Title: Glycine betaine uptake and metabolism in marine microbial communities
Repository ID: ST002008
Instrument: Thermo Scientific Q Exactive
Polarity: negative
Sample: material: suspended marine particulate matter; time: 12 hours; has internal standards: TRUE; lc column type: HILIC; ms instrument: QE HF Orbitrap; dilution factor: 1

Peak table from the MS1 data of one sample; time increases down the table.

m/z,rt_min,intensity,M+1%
184.0973,2.37,1.8e5,-
163.0756,2.37,1.2e5,-
187.0970,2.37,1.2e5,-
166.9568,2.37,1.1e5,-
157.0116,2.38,1.2e5,-
145.0861,2.40,5.3e5,-
199.0067,2.40,2.9e5,-
120.0556,2.41,4.1e5,-
93.0334,2.41,3.9e5,-
180.0330,2.41,2.6e5,-
137.0235,2.41,2.5e5,-
117.0184,2.41,1.3e5,-
96.0080,2.41,1.2e5,-
143.9148,2.41,8.5e4,-
61.0044,2.43,2.2e5,-
100.0393,2.43,1.1e5,-
228.0217,2.44,2.1e5,-
146.0239,2.44,1.4e5,-
146.9651,2.44,1.1e5,-
92.0243,2.46,5.6e5,-
111.0552,2.46,3.9e5,-
121.0509,2.46,3.8e5,-
82.0287,2.46,3.7e5,-
110.0349,2.46,3.2e5,-
171.0114,2.46,2.9e5,-
99.0189,2.46,2.7e5,-
150.0665,2.46,2.7e5,-
118.0401,2.46,2.6e5,-
325.1862,2.46,2.0e5,-
138.0188,2.46,1.5e5,-
239.1401,2.46,1.3e5,-
201.1493,2.49,4.5e5,-
173.1177,2.49,3.3e5,-
129.0548,2.49,3.3e5,-
281.1611,2.49,2.0e5,-
141.0006,2.49,1.4e5,-
148.0698,2.49,1.1e5,-
193.0502,2.52,3.0e5,-
242.1763,2.54,3.2e5,-
134.8938,2.54,1.6e5,-
